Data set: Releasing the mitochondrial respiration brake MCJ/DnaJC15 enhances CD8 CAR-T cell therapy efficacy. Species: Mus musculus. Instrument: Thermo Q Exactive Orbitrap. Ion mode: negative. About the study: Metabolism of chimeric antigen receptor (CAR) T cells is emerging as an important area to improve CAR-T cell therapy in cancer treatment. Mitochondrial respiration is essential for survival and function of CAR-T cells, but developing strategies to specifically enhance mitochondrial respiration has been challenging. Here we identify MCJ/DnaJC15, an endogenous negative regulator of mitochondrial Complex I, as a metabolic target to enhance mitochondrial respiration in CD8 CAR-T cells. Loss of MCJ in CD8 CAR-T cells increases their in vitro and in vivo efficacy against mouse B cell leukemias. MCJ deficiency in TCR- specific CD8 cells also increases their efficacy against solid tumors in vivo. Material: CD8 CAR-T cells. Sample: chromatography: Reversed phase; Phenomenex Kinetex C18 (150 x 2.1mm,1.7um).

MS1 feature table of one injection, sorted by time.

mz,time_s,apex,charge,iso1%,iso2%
189.113,169,8.2e4,-,-,-
466.310,169,5.6e4,-,-,-
603.513,169,3.9e5,1,22,-
249.078,169,1.2e5,-,-,-
137.024,169,8.6e4,-,-,-
631.513,169,6.8e4,-,-,-
373.297,169,6.2e4,-,-,-
261.134,169,5.6e4,-,-,-
726.544,169,5.5e4,-,-,-
595.371,169,5.0e4,-,-,-
165.056,169,5.0e4,-,-,-
243.124,169,9.6e4,-,-,-
521.397,169,8.3e4,-,-,-
794.506,169,7.7e4,-,-,-
335.221,169,7.6e4,-,-,-
243.160,169,6.2e4,-,-,-
141.019,169,6.1e4,-,-,-
313.238,169,5.8e4,-,-,-
760.513,169,5.7e4,-,-,-
821.646,169,5.5e4,-,-,-
112.999,169,5.0e4,-,-,-
488.270,169,4.9e4,-,-,-
137.941,170,1.3e5,-,-,-
727.610,170,1.1e5,1,51,-
259.119,170,1.0e5,-,-,-
457.317,170,9.4e4,-,-,-
301.217,170,7.7e4,-,-,-
119.933,170,6.8e4,-,-,-
723.517,170,5.5e4,-,-,-
151.040,170,5.0e4,-,-,-
321.210,170,4.9e4,-,-,-
822.529,170,6.2e4,-,-,-
121.944,170,6.0e4,-,-,-
585.361,170,5.6e4,-,-,-
118.970,170,5.0e4,-,-,-
538.377,170,8.2e4,-,-,-
651.476,170,7.8e4,-,-,-
321.174,170,7.4e4,-,-,-
517.394,170,7.1e4,-,-,-
534.354,170,5.9e4,-,-,-
213.113,170,5.1e4,-,-,-
369.268,170,1.0e5,-,-,-
365.280,170,9.8e4,-,-,-
750.544,170,9.2e4,-,-,-
748.525,170,8.1e4,-,-,-
342.173,170,7.7e4,-,-,-
213.150,170,7.6e4,-,-,-
872.566,170,6.5e4,-,-,-
99.045,170,6.3e4,-,-,-
415.325,170,6.2e4,-,-,-
817.580,170,5.7e4,-,-,-
569.282,170,5.4e4,-,-,-
159.103,170,5.4e4,-,-,-
417.305,170,5.4e4,-,-,-
404.292,170,4.9e4,-,-,-
389.273,171,9.9e4,-,-,-
131.035,171,7.7e4,-,-,-
102.957,171,7.3e4,-,-,-
257.139,171,5.8e4,-,-,-
886.553,171,5.3e4,-,-,-
222.121,171,5.5e4,-,-,-
203.056,171,5.3e4,-,-,-
79.030,171,4.9e4,-,-,-
80.975,171,7.2e4,-,-,-
183.103,171,5.6e4,-,-,-
315.181,171,5.4e4,-,-,-
223.098,171,5.1e4,-,-,-
792.532,171,4.8e4,-,-,-
112.986,172,6.0e5,-,-,-
199.007,172,1.6e5,-,-,-
327.180,172,1.0e5,-,-,-
134.897,172,6.9e4,-,-,-
115.076,172,6.6e4,-,-,-
86.000,172,6.3e4,-,-,-
327.164,172,6.0e4,-,-,-
200.986,172,5.6e4,-,-,-
155.071,172,5.5e4,-,-,-
365.246,172,2.4e5,1,22,43
375.277,172,1.5e5,-,-,-
793.503,172,1.4e5,-,-,-
113.024,172,1.0e5,-,-,-
199.098,172,8.3e4,-,-,-
267.144,172,6.9e4,-,-,-
158.082,172,5.9e4,-,-,-
669.298,172,5.6e4,-,-,-
683.475,172,4.2e5,-,-,-
609.528,172,2.1e5,-,-,-
66.724,172,1.3e5,-,-,-
375.306,172,7.8e4,-,-,-
227.093,172,6.7e4,-,-,-
366.217,172,6.0e4,-,-,-
563.248,172,5.9e4,-,-,-
454.273,172,5.0e4,-,-,-
199.090,173,8.5e4,-,-,-
778.503,173,6.5e4,-,-,-
785.670,173,5.9e4,-,-,-
164.035,173,5.6e4,-,-,-
200.002,173,5.0e4,-,-,-
279.233,173,5.7e5,1,25,-
88.004,173,1.9e5,-,-,-
146.035,173,5.3e4,-,-,-
112.986,173,5.9e5,-,-,-
103.004,173,6.9e4,-,-,-
119.035,173,5.6e4,-,-,-
143.108,173,5.4e4,-,-,-
66.835,173,5.3e4,-,-,-
565.539,173,4.8e4,-,-,-
159.067,173,3.8e5,-,-,-
252.100,173,2.4e5,-,-,-
237.090,173,2.3e5,-,-,-
120.032,173,2.2e5,-,-,-
173.082,173,1.8e5,-,-,-
183.067,173,1.7e5,-,-,-
145.051,173,1.6e5,-,-,-
155.036,173,1.5e5,-,-,-
197.082,173,7.2e4,-,-,-
100.004,173,4.9e4,-,-,-
135.043,174,7.8e4,-,-,-
629.538,174,7.8e4,-,-,-
819.519,174,7.7e4,-,-,-
73.029,174,6.6e4,-,-,-
700.438,174,5.9e4,-,-,-
142.981,174,5.8e4,-,-,-
501.435,174,5.1e4,-,-,-
229.108,174,5.1e4,-,-,-
135.895,174,3.4e5,-,-,-
411.348,174,1.1e5,-,-,-
299.149,174,6.9e4,-,-,-
389.342,174,6.2e4,-,-,-
394.332,174,1.5e5,-,-,-
680.477,174,1.0e5,1,53,-
163.040,174,6.3e4,-,-,-
352.207,174,5.6e4,-,-,-
213.077,174,5.5e4,-,-,-
93.824,174,5.2e4,-,-,-
97.328,174,1.9e5,-,-,-
684.477,174,1.4e5,-,-,-
365.249,174,1.3e5,-,-,-
66.724,174,1.2e5,-,-,-
390.330,174,9.0e4,-,-,-
69.396,174,7.9e4,-,-,-
389.273,174,7.7e4,-,-,-
95.976,174,6.5e4,-,-,-
687.578,174,6.2e4,-,-,-
153.056,174,6.1e4,-,-,-
409.291,174,5.7e4,-,-,-
276.054,174,5.7e4,-,-,-
227.129,174,5.6e4,-,-,-
389.293,175,5.0e5,-,-,-
389.295,175,3.6e5,-,-,-
367.270,175,2.5e5,-,-,-
588.342,175,8.9e4,-,-,-
389.282,175,8.5e4,-,-,-
487.419,175,8.5e4,-,-,-
757.657,175,8.0e4,-,-,-
283.068,175,7.9e4,-,-,-
655.456,175,6.6e4,-,-,-
377.086,175,5.9e4,-,-,-
213.186,175,5.5e4,-,-,-
415.306,175,5.2e4,-,-,-
446.242,175,5.0e4,-,-,-
117.933,175,9.1e4,-,-,-
433.334,175,6.4e4,-,-,-
79.957,175,6.2e4,-,-,-
512.290,175,7.1e4,-,-,-
229.144,175,6.4e4,-,-,-
391.262,175,5.8e4,-,-,-
162.914,175,5.2e4,-,-,-
201.958,175,1.0e5,-,-,-
80.975,175,6.7e4,-,-,-
212.999,175,5.9e4,-,-,-
469.283,175,5.1e4,-,-,-
112.986,176,6.0e5,-,-,-
180.034,176,2.9e5,-,-,-
155.071,176,5.4e4,-,-,-
140.986,176,5.4e4,-,-,-
215.129,176,5.1e4,-,-,-
701.536,176,5.1e4,-,-,-
367.269,176,2.5e5,-,-,-
145.087,176,7.6e4,-,-,-
240.081,176,5.9e4,-,-,-
261.134,176,5.2e4,-,-,-
306.196,177,6.7e4,-,-,-
337.205,177,5.7e4,-,-,-
207.106,177,1.3e5,-,-,-
417.211,177,5.4e4,-,-,-
431.320,177,5.3e4,-,-,-
269.249,177,1.0e5,-,-,-
580.360,177,6.6e4,-,-,-
225.113,177,7.3e4,-,-,-
126.905,178,1.7e5,-,-,-
323.220,178,8.1e4,-,-,-
137.987,178,7.5e4,-,-,-
215.051,178,5.3e4,-,-,-
102.957,178,6.2e4,-,-,-
599.544,178,5.3e4,-,-,-
375.277,178,9.4e4,-,-,-
276.054,178,5.4e4,-,-,-
218.852,178,5.3e4,-,-,-
757.656,179,4.8e4,-,-,-
